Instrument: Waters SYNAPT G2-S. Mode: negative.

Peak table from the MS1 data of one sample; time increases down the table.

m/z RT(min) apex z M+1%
158.979 0.63 1.6e5 - -
174.956 0.63 3.9e4 - -
179.056 0.71 2.7e4 - -
377.086 0.78 1.7e5 - -
379.084 0.78 5.4e4 - -
701.192 0.78 1.3e4 - -
115.004 0.78 9.7e3 - -
224.023 0.78 7.1e3 - -
101.024 0.78 4.8e3 - -
163.061 0.78 3.7e3 - -
175.025 0.86 1.2e5 - -
159.030 0.86 6.6e4 - -
173.009 0.86 6.5e4 - -
129.019 0.86 5.3e4 1 6
128.035 0.86 4.8e4 - -
115.040 0.86 2.3e4 - -
144.067 0.86 1.9e4 - -
113.024 0.86 1.5e4 - -
323.029 0.86 1.4e4 - -
209.030 0.86 7.6e3 - -
223.046 0.86 6.6e3 - -
211.001 0.86 6.4e3 - -
131.035 0.86 6.3e3 - -
154.999 0.86 5.6e3 - -
146.046 0.86 4.8e3 - -
369.104 0.86 4.7e3 - -
338.051 0.86 3.5e3 - -
191.020 0.92 1.2e6 1 5
111.009 0.92 5.7e5 1 4
351.057 0.92 3.3e4 1 14
147.030 0.92 2.7e4 - -
205.035 0.92 1.9e4 - -
125.024 0.92 1.2e4 - -
203.997 0.92 8.9e3 - -
130.999 0.92 8.8e3 - -
303.030 0.92 6.5e3 - -
142.051 0.92 4.8e3 - -
249.008 1.00 4.3e4 - -
161.046 1.00 3.0e4 - -
117.019 1.00 1.0e4 - -
359.099 1.00 7.7e3 - -
236.971 1.00 6.2e3 - -
293.034 1.00 5.7e3 - -
289.057 1.00 3.8e3 - -
190.965 1.00 3.7e3 - -
218.997 1.06 7.9e4 - -
272.993 1.06 5.5e4 - -
440.085 1.06 1.7e4 1 24
324.073 1.06 1.0e4 1 17
143.035 1.06 6.0e3 - -
174.077 1.06 5.7e3 - -
193.036 1.06 5.6e3 - -
460.018 1.06 4.0e3 - -
274.989 1.06 3.7e3 - -
194.928 1.12 3.6e4 1 2
263.023 1.12 1.4e4 - -
188.987 1.12 1.2e4 - -
271.991 1.12 1.1e4 - -
169.014 1.12 9.2e3 - -
389.109 1.12 6.0e3 - -
190.018 1.12 4.7e3 - -
258.992 1.21 9.1e5 1 8
328.046 1.21 6.0e4 1 13
280.998 1.21 4.8e4 - -
215.002 1.21 4.6e4 - -
187.007 1.21 4.3e4 - -
319.067 1.21 4.0e4 1 13
277.003 1.21 3.4e4 - -
192.982 1.21 1.5e4 - -
135.045 1.21 1.4e4 - -
561.077 1.21 1.3e4 - -
200.987 1.21 1.1e4 - -
121.030 1.21 1.0e4 - -
463.109 1.21 1.0e4 - -
179.035 1.21 1.0e4 - -
280.974 1.21 8.5e3 - -
250.039 1.21 6.6e3 - -
379.034 1.21 6.2e3 - -
247.839 1.21 5.9e3 - -
383.119 1.21 3.8e3 - -
381.014 1.27 2.6e5 1 12
234.992 1.27 7.2e4 - -
246.992 1.27 2.0e4 - -
428.045 1.27 9.8e3 - -
155.035 1.27 7.8e3 - -
402.996 1.27 7.3e3 - -
330.842 1.27 5.9e3 - -
329.088 1.27 5.5e3 - -
204.982 1.35 8.1e5 1 6
125.024 1.35 8.7e4 1 7
232.883 1.35 9.1e3 - -
203.997 1.35 7.1e3 - -
315.072 1.35 6.4e3 - -
123.009 1.35 4.1e3 - -
142.051 1.35 3.6e3 - -
301.057 1.41 1.9e5 1 10
188.002 1.41 9.6e4 1 6
399.024 1.41 2.8e4 - -
248.971 1.41 1.6e4 - -
552.161 1.41 1.1e4 1 22
